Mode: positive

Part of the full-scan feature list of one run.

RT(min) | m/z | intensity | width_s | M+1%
15.92 | 528.538 | 3.5e1 | 4 | -
15.92 | 587.527 | 3.5e1 | 4 | -
15.92 | 663.639 | 2.9e1 | 3 | -
15.92 | 712.677 | 2.5e1 | 4 | -
15.92 | 497.469 | 2.2e1 | 4 | -
15.92 | 101.005 | 1.3e1 | 5 | -
15.92 | 567.556 | 6.1e1 | 6 | -
15.92 | 605.575 | 6.1e1 | 12 | -
15.92 | 498.493 | 5.6e1 | 3 | -
15.92 | 532.476 | 4.9e1 | 18 | -
15.92 | 623.626 | 4.6e1 | 7 | -
15.92 | 511.500 | 2.8e1 | 4 | -
15.92 | 712.665 | 2.1e1 | 7 | -
15.92 | 243.885 | 2.0e1 | 5 | -
15.93 | 541.547 | 4.1e1 | 6 | -
15.93 | 692.696 | 3.4e1 | 5 | -
15.93 | 693.680 | 2.5e1 | 4 | -
15.93 | 519.457 | 1.8e1 | 7 | -
15.93 | 493.448 | 1.5e1 | 6 | -
15.94 | 591.551 | 5.4e1 | 4 | -
15.94 | 672.624 | 4.5e1 | 4 | -
15.94 | 158.966 | 4.3e1 | 3 | -
15.94 | 685.629 | 2.8e1 | 4 | -
15.94 | 640.668 | 2.6e1 | 4 | -
15.95 | 614.565 | 5.9e1 | 10 | -
15.95 | 441.319 | 4.6e1 | 6 | 36
15.95 | 686.649 | 4.0e1 | 8 | -
15.95 | 223.989 | 2.2e1 | 6 | -
15.95 | 780.544 | 1.8e1 | 5 | -
15.95 | 101.503 | 1.7e1 | 12 | -
15.95 | 110.015 | 1.6e1 | 6 | -
15.95 | 186.144 | 1.1e1 | 4 | -
15.96 | 630.581 | 6.3e1 | 11 | -
15.96 | 553.540 | 5.3e1 | 5 | -
15.96 | 649.652 | 4.0e1 | 7 | -
15.96 | 523.506 | 3.5e1 | 4 | -
15.96 | 659.611 | 3.2e1 | 5 | -
15.96 | 732.721 | 2.3e1 | 6 | -
15.96 | 722.722 | 1.4e1 | 3 | -
15.97 | 572.508 | 4.8e1 | 24 | -
15.97 | 684.639 | 3.6e1 | 5 | -
15.97 | 143.067 | 3.2e1 | 29 | -
15.97 | 466.441 | 1.7e1 | 3 | -
15.97 | 699.646 | 1.2e1 | 7 | -
15.97 | 623.614 | 5.2e1 | 4 | -
15.97 | 482.464 | 4.3e1 | 5 | -
15.97 | 629.579 | 2.9e1 | 6 | -
15.97 | 500.520 | 2.0e1 | 5 | -
15.97 | 746.723 | 1.3e1 | 7 | -
15.98 | 534.493 | 6.4e1 | 5 | -
15.98 | 674.654 | 5.5e1 | 10 | -
15.98 | 642.585 | 5.0e1 | 11 | -
15.98 | 573.506 | 3.9e1 | 11 | -
15.98 | 492.452 | 2.6e1 | 17 | -
15.98 | 557.476 | 1.4e1 | 5 | -
15.99 | 226.951 | 6.5e1 | 9 | -
15.99 | 549.518 | 4.3e1 | 10 | -
15.99 | 744.730 | 2.0e1 | 7 | -
15.99 | 393.301 | 2.0e1 | 6 | -
15.99 | 566.881 | 1.9e1 | 5 | -
16.00 | 637.645 | 4.5e1 | 9 | -
16.00 | 700.661 | 4.3e1 | 7 | -
16.00 | 518.456 | 2.7e1 | 6 | -
16.00 | 514.524 | 2.6e1 | 3 | -
16.00 | 513.522 | 2.5e1 | 4 | -
16.00 | 715.684 | 1.6e1 | 5 | -
16.01 | 593.572 | 6.6e1 | 16 | -
16.01 | 660.635 | 6.4e1 | 19 | -
16.01 | 676.667 | 5.4e1 | 4 | -
16.01 | 484.476 | 3.2e1 | 3 | -
16.01 | 643.596 | 3.1e1 | 5 | -
16.01 | 740.697 | 1.8e1 | 3 | -
16.01 | 101.011 | 1.0e1 | 4 | -
16.02 | 551.531 | 5.9e1 | 5 | -
16.02 | 542.551 | 4.1e1 | 12 | -
16.02 | 523.500 | 3.1e1 | 5 | -
16.02 | 584.599 | 3.1e1 | 3 | -
16.02 | 509.476 | 2.9e1 | 3 | -
16.02 | 443.324 | 1.9e1 | 3 | -
16.02 | 769.733 | 1.5e1 | 5 | -
16.02 | 493.454 | 1.4e1 | 5 | -
16.02 | 623.629 | 5.0e1 | 7 | -
16.02 | 649.638 | 4.2e1 | 6 | -
16.02 | 691.669 | 3.8e1 | 4 | -
16.02 | 600.409 | 2.1e1 | 3 | -
16.02 | 671.599 | 2.1e1 | 8 | -
16.02 | 250.182 | 1.3e1 | 4 | -
16.03 | 619.589 | 5.6e1 | 9 | -
16.03 | 631.592 | 5.2e1 | 4 | -
16.03 | 569.577 | 4.4e1 | 11 | -
16.03 | 397.291 | 4.1e1 | 5 | -
16.03 | 659.626 | 3.8e1 | 6 | -
16.03 | 684.628 | 3.0e1 | 4 | -
16.03 | 129.987 | 2.5e1 | 5 | -
16.03 | 103.957 | 2.2e1 | 5 | -
16.03 | 100.010 | 1.7e1 | 15 | -
16.03 | 101.508 | 1.3e1 | 8 | -
16.04 | 607.593 | 5.2e1 | 2 | -
16.04 | 482.473 | 3.2e1 | 7 | -
16.05 | 139.987 | 6.4e1 | 13 | -
16.05 | 539.530 | 5.4e1 | 2 | -
16.05 | 605.581 | 4.9e1 | 3 | -
16.05 | 633.610 | 4.7e1 | 14 | -
16.05 | 672.644 | 4.6e1 | 7 | -
16.05 | 498.498 | 4.6e1 | 10 | -
16.05 | 687.670 | 3.1e1 | 4 | -
16.05 | 527.520 | 3.0e1 | 4 | -
16.05 | 535.501 | 2.8e1 | 4 | -
16.05 | 627.645 | 1.5e1 | 5 | -
16.06 | 591.559 | 6.0e1 | 16 | -
16.06 | 579.553 | 6.0e1 | 9 | -
16.06 | 617.569 | 4.4e1 | 11 | -
16.06 | 498.892 | 1.9e1 | 11 | -
16.06 | 734.760 | 1.7e1 | 4 | -
16.06 | 575.404 | 1.5e1 | 3 | -
16.06 | 105.953 | 1.3e1 | 9 | -
16.07 | 676.656 | 6.0e1 | 13 | -
16.07 | 586.525 | 5.2e1 | 2 | -
16.07 | 672.633 | 5.0e1 | 12 | -
16.07 | 575.532 | 3.8e1 | 5 | -
16.07 | 182.964 | 2.8e1 | 11 | -
16.07 | 514.526 | 2.7e1 | 8 | -
16.07 | 500.510 | 2.2e1 | 5 | -
16.07 | 313.228 | 1.5e1 | 3 | -
16.08 | 642.593 | 6.0e1 | 4 | -
16.08 | 688.665 | 4.9e1 | 23 | -
16.08 | 643.577 | 3.0e1 | 4 | -
16.08 | 613.636 | 1.8e1 | 5 | -
16.08 | 553.546 | 5.1e1 | 5 | -
16.08 | 601.538 | 3.7e1 | 9 | -
16.08 | 645.604 | 3.6e1 | 8 | -
16.08 | 656.595 | 3.5e1 | 5 | -
16.08 | 490.443 | 2.2e1 | 5 | -
16.08 | 529.558 | 1.8e1 | 7 | -
16.08 | 454.425 | 1.5e1 | 7 | -
16.09 | 664.668 | 6.6e1 | 8 | -
16.09 | 652.666 | 6.2e1 | 5 | -
16.09 | 533.464 | 2.5e1 | 5 | -
16.09 | 399.300 | 1.9e1 | 6 | -
16.09 | 478.443 | 1.7e1 | 2 | -
16.09 | 458.452 | 1.0e1 | 4 | -
16.10 | 658.616 | 5.9e1 | 28 | -
16.10 | 628.574 | 5.4e1 | 32 | -
16.10 | 633.601 | 4.3e1 | 4 | -
16.10 | 589.546 | 4.1e1 | 5 | -
16.10 | 507.462 | 2.2e1 | 7 | -
16.10 | 545.479 | 2.2e1 | 3 | -
16.10 | 515.362 | 1.6e1 | 7 | -
16.10 | 110.016 | 1.6e1 | 12 | -
16.11 | 158.962 | 6.3e1 | 13 | -
16.11 | 674.638 | 5.9e1 | 4 | -
16.11 | 549.506 | 4.3e1 | 6 | -
16.11 | 537.505 | 3.9e1 | 4 | -
16.11 | 484.474 | 3.9e1 | 7 | -
16.11 | 661.638 | 3.5e1 | 9 | -
16.11 | 653.629 | 3.4e1 | 5 | -
16.11 | 547.492 | 2.9e1 | 13 | -
16.11 | 449.358 | 1.3e1 | 5 | -
16.11 | 115.962 | 9.1e0 | 5 | -
16.12 | 510.497 | 6.4e1 | 17 | -
16.12 | 647.617 | 4.9e1 | 11 | -
16.12 | 615.541 | 3.3e1 | 4 | -
16.12 | 468.447 | 2.2e1 | 7 | -
16.12 | 641.575 | 2.2e1 | 3 | -
16.13 | 623.613 | 5.0e1 | 6 | -
16.13 | 649.628 | 4.8e1 | 11 | -
16.13 | 686.642 | 4.6e1 | 7 | -
16.13 | 575.521 | 4.4e1 | 5 | -
16.13 | 494.468 | 3.9e1 | 14 | -
16.13 | 146.979 | 3.6e1 | 17 | -
16.13 | 679.681 | 3.1e1 | 7 | -
16.13 | 111.516 | 2.8e1 | 11 | -
16.13 | 186.980 | 2.6e1 | 4 | -
16.13 | 553.549 | 5.0e1 | 9 | -
16.13 | 601.549 | 3.4e1 | 7 | -
16.13 | 413.275 | 3.4e1 | 7 | -
16.13 | 561.509 | 3.1e1 | 6 | -
16.13 | 707.704 | 2.1e1 | 8 | -
16.13 | 500.517 | 2.0e1 | 4 | -
16.13 | 533.491 | 1.7e1 | 5 | -
16.13 | 142.989 | 1.4e1 | 4 | -
16.14 | 676.665 | 6.5e1 | 5 | -
16.14 | 362.926 | 3.5e1 | 13 | -
16.15 | 653.657 | 3.7e1 | 5 | -
16.15 | 694.643 | 3.4e1 | 7 | -
16.15 | 587.530 | 3.1e1 | 16 | -
16.15 | 521.482 | 2.6e1 | 7 | -
16.15 | 634.870 | 2.2e1 | 6 | -
16.15 | 613.544 | 2.2e1 | 4 | -
16.15 | 741.691 | 1.6e1 | 3 | -
16.15 | 756.724 | 1.4e1 | 6 | -
16.15 | 557.482 | 1.2e1 | 4 | -
16.16 | 579.564 | 6.7e1 | 6 | -
16.16 | 486.503 | 1.9e1 | 7 | -
16.17 | 644.600 | 6.4e1 | 28 | -
16.17 | 609.608 | 5.4e1 | 5 | -
16.17 | 603.559 | 4.8e1 | 15 | -
16.17 | 586.529 | 4.7e1 | 6 | -
16.17 | 549.515 | 3.7e1 | 7 | -
16.17 | 558.498 | 3.2e1 | 4 | -
16.17 | 511.501 | 2.9e1 | 3 | -
16.17 | 414.269 | 1.1e1 | 5 | -
16.18 | 508.481 | 6.0e1 | 22 | -
16.18 | 546.500 | 4.3e1 | 5 | -
16.18 | 537.515 | 4.1e1 | 10 | -
16.18 | 838.811 | 1.8e1 | 7 | -
16.18 | 685.425 | 1.6e1 | 6 | -
16.18 | 733.709 | 1.3e1 | 6 | -
16.19 | 157.081 | 6.6e1 | 49 | -
16.19 | 563.521 | 4.7e1 | 8 | -
16.19 | 597.612 | 4.5e1 | 11 | -
16.19 | 170.091 | 1.4e1 | 5 | -
16.19 | 115.081 | 1.4e1 | 6 | -
16.19 | 250.176 | 1.1e1 | 6 | -
16.19 | 107.969 | 9.2e0 | 5 | -
16.19 | 540.545 | 6.5e1 | 4 | -
16.19 | 678.681 | 5.8e1 | 20 | -
16.19 | 692.698 | 5.1e1 | 7 | -
16.19 | 694.690 | 3.4e1 | 4 | -
16.19 | 665.673 | 3.3e1 | 8 | -
16.19 | 706.690 | 3.1e1 | 5 | -
16.19 | 566.868 | 2.9e1 | 5 | -
16.19 | 480.445 | 2.8e1 | 10 | -
16.19 | 634.884 | 2.2e1 | 3 | -
16.19 | 740.688 | 1.9e1 | 7 | -
16.19 | 613.647 | 1.4e1 | 5 | -
16.19 | 707.490 | 1.4e1 | 5 | -
16.20 | 319.296 | 4.9e1 | 3 | -
16.20 | 663.653 | 4.9e1 | 8 | -
16.20 | 532.482 | 4.8e1 | 7 | -
16.20 | 496.481 | 4.8e1 | 5 | -
16.20 | 338.338 | 3.8e1 | 6 | -
16.21 | 551.525 | 5.2e1 | 53 | -
16.21 | 525.511 | 3.8e1 | 12 | -
16.21 | 555.560 | 3.8e1 | 5 | -
16.21 | 645.611 | 3.7e1 | 9 | -
16.21 | 689.657 | 2.9e1 | 8 | -
16.21 | 397.287 | 2.3e1 | 4 | -
16.21 | 721.753 | 1.9e1 | 6 | -
16.21 | 483.470 | 1.8e1 | 5 | -
16.21 | 301.148 | 1.1e1 | 5 | -
16.21 | 369.299 | 9.4e0 | 4 | -
16.22 | 633.608 | 4.7e1 | 5 | -
16.22 | 597.593 | 3.8e1 | 5 | -
16.22 | 700.654 | 3.7e1 | 8 | -
16.22 | 427.302 | 1.9e1 | 6 | -
16.22 | 182.964 | 1.7e1 | 5 | -
16.23 | 607.588 | 5.8e1 | 10 | -
16.23 | 577.551 | 4.5e1 | 5 | -
16.23 | 732.727 | 2.8e1 | 10 | -
16.23 | 575.398 | 1.9e1 | 13 | -
16.24 | 600.527 | 4.7e1 | 9 | -
16.24 | 637.628 | 4.4e1 | 5 | -
16.24 | 670.615 | 4.3e1 | 6 | -
16.24 | 535.494 | 3.6e1 | 7 | -
16.24 | 629.576 | 3.5e1 | 3 | -
16.24 | 573.498 | 2.8e1 | 3 | -
16.24 | 511.493 | 2.3e1 | 7 | -
16.24 | 443.330 | 2.0e1 | 4 | -
16.24 | 490.440 | 1.6e1 | 4 | -
16.24 | 621.602 | 5.5e1 | 6 | -
16.24 | 569.572 | 4.4e1 | 9 | -
16.24 | 617.579 | 4.2e1 | 3 | -
16.24 | 634.867 | 2.5e1 | 3 | -
16.24 | 702.856 | 2.3e1 | 11 | -
16.24 | 717.725 | 2.1e1 | 4 | -
16.24 | 693.701 | 2.0e1 | 5 | -
16.24 | 713.654 | 1.9e1 | 4 | -
16.24 | 105.954 | 1.4e1 | 3 | -
16.24 | 809.829 | 1.1e1 | 4 | -
16.25 | 642.594 | 4.4e1 | 7 | -
16.25 | 623.624 | 4.3e1 | 3 | -
16.25 | 718.693 | 3.6e1 | 7 | -
16.25 | 559.489 | 3.5e1 | 6 | -
16.25 | 566.881 | 2.9e1 | 8 | -
16.25 | 129.988 | 2.2e1 | 9 | -
16.25 | 530.833 | 1.5e1 | 8 | -
16.26 | 614.570 | 5.1e1 | 10 | -
16.26 | 143.956 | 3.5e1 | 9 | -
16.26 | 714.682 | 2.4e1 | 3 | -
16.26 | 500.518 | 1.7e1 | 3 | -
16.26 | 493.441 | 1.5e1 | 2 | -
16.26 | 760.735 | 1.3e1 | 4 | -
16.27 | 616.580 | 6.5e1 | 6 | -
16.27 | 642.577 | 5.4e1 | 7 | -
16.27 | 556.569 | 4.7e1 | 5 | -
16.27 | 532.475 | 4.2e1 | 9 | -
16.27 | 698.660 | 3.0e1 | 18 | -
16.27 | 598.613 | 2.9e1 | 6 | -
16.27 | 615.544 | 2.9e1 | 8 | -
16.27 | 485.363 | 2.1e1 | 6 | -
16.27 | 478.432 | 1.8e1 | 3 | -
16.27 | 313.230 | 1.6e1 | 6 | -
16.28 | 570.579 | 3.5e1 | 4 | -
16.28 | 407.325 | 2.3e1 | 7 | -
16.28 | 115.088 | 1.5e1 | 3 | -
16.29 | 567.562 | 5.1e1 | 10 | -
16.29 | 586.520 | 4.4e1 | 6 | -
16.29 | 656.608 | 4.2e1 | 8 | -
16.29 | 584.604 | 3.6e1 | 5 | -
16.29 | 484.486 | 3.3e1 | 7 | -
16.29 | 597.602 | 3.1e1 | 4 | -
16.29 | 509.480 | 2.9e1 | 5 | -
16.29 | 728.693 | 2.0e1 | 6 | -
16.29 | 519.473 | 2.0e1 | 4 | -
16.29 | 802.781 | 1.6e1 | 6 | -
16.29 | 462.856 | 9.1e0 | 5 | -
16.30 | 664.660 | 6.7e1 | 17 | -
16.30 | 680.690 | 4.7e1 | 8 | -
16.30 | 631.582 | 4.3e1 | 2 | -
16.30 | 549.511 | 4.1e1 | 7 | -
16.30 | 649.625 | 4.1e1 | 4 | -
16.30 | 653.652 | 3.1e1 | 4 | -
16.30 | 526.523 | 6.4e1 | 7 | -
16.30 | 581.572 | 5.9e1 | 8 | -
16.30 | 574.532 | 5.7e1 | 6 | -
16.30 | 583.593 | 4.1e1 | 6 | -
16.30 | 670.625 | 3.8e1 | 12 | -
16.30 | 698.647 | 3.6e1 | 6 | -
16.30 | 470.462 | 2.2e1 | 6 | -
16.30 | 699.641 | 1.9e1 | 12 | -
16.30 | 669.592 | 1.8e1 | 4 | -
16.30 | 504.444 | 1.7e1 | 4 | -
16.30 | 838.800 | 1.4e1 | 4 | -
16.31 | 633.598 | 4.7e1 | 4 | -
16.31 | 600.537 | 4.6e1 | 12 | -
16.32 | 534.497 | 6.4e1 | 5 | -
16.32 | 593.580 | 6.2e1 | 5 | -
16.32 | 605.572 | 5.7e1 | 6 | -
16.32 | 265.962 | 4.4e1 | 13 | -
16.32 | 589.539 | 4.4e1 | 11 | -
16.32 | 654.585 | 3.3e1 | 4 | -
16.32 | 537.506 | 3.3e1 | 4 | -
16.32 | 422.343 | 1.6e1 | 5 | -
16.32 | 313.225 | 1.5e1 | 5 | -
16.32 | 357.254 | 1.3e1 | 7 | -
16.33 | 676.670 | 5.8e1 | 12 | -
16.33 | 565.536 | 5.0e1 | 3 | -
16.33 | 688.661 | 4.7e1 | 12 | -
16.33 | 572.507 | 4.3e1 | 4 | -
16.33 | 525.505 | 4.0e1 | 9 | -
16.33 | 184.984 | 3.4e1 | 4 | -
16.33 | 482.467 | 3.2e1 | 13 | -
16.33 | 684.628 | 3.0e1 | 3 | -
16.33 | 103.955 | 2.8e1 | 9 | -
16.33 | 545.455 | 2.5e1 | 3 | -
16.33 | 533.480 | 2.5e1 | 7 | -
16.33 | 671.620 | 2.3e1 | 5 | -
16.33 | 397.284 | 1.4e1 | 3 | -
16.34 | 672.627 | 5.5e1 | 6 | -
16.34 | 617.563 | 4.2e1 | 3 | -
16.34 | 146.980 | 4.1e1 | 13 | -
16.34 | 338.343 | 3.5e1 | 4 | -
16.34 | 523.502 | 3.1e1 | 7 | -
16.34 | 527.523 | 2.5e1 | 4 | -
16.34 | 486.494 | 2.2e1 | 8 | -
16.34 | 743.710 | 1.4e1 | 4 | -
16.35 | 520.487 | 5.0e1 | 4 | -
16.35 | 631.597 | 4.3e1 | 4 | -
16.35 | 518.466 | 3.0e1 | 4 | -
16.35 | 517.431 | 1.7e1 | 6 | -
16.35 | 740.706 | 1.6e1 | 5 | -
16.35 | 385.280 | 1.6e1 | 3 | -
16.35 | 595.588 | 6.0e1 | 18 | -
16.35 | 526.531 | 5.8e1 | 11 | -
16.35 | 619.581 | 5.3e1 | 5 | -
16.35 | 577.540 | 5.1e1 | 14 | -
16.35 | 534.490 | 4.8e1 | 3 | -
16.35 | 362.923 | 4.2e1 | 8 | -
16.35 | 556.568 | 3.9e1 | 9 | -
16.35 | 661.631 | 3.4e1 | 7 | -
16.35 | 338.335 | 3.0e1 | 8 | -
16.35 | 765.485 | 1.0e1 | 4 | -
16.36 | 603.551 | 4.3e1 | 6 | -
16.36 | 532.486 | 4.2e1 | 4 | -
16.36 | 714.680 | 2.8e1 | 8 | -
16.36 | 634.876 | 2.5e1 | 8 | -
16.36 | 341.269 | 2.0e1 | 4 | -
16.36 | 182.958 | 1.3e1 | 5 | -
16.36 | 752.691 | 1.1e1 | 4 | -
16.37 | 563.517 | 4.2e1 | 12 | -
16.37 | 686.643 | 3.5e1 | 4 | -
16.37 | 542.562 | 3.3e1 | 6 | -
16.37 | 677.665 | 3.2e1 | 4 | -
16.37 | 535.500 | 2.9e1 | 5 | -
16.38 | 602.563 | 6.7e1 | 4 | -
16.38 | 678.670 | 5.2e1 | 7 | -
16.38 | 547.496 | 3.6e1 | 11 | -
16.38 | 705.700 | 2.3e1 | 5 | -
16.38 | 171.143 | 1.2e1 | 4 | -
16.39 | 593.574 | 6.3e1 | 13 | -
16.39 | 565.544 | 4.9e1 | 4 | -
16.39 | 666.685 | 4.6e1 | 4 | -
16.39 | 111.519 | 1.6e1 | 3 | -
16.40 | 674.654 | 5.7e1 | 9 | -
16.40 | 702.689 | 3.3e1 | 7 | -
16.40 | 639.658 | 2.5e1 | 4 | -
16.40 | 466.438 | 1.5e1 | 6 | -
16.41 | 635.620 | 4.5e1 | 16 | -
16.41 | 586.525 | 4.2e1 | 20 | -
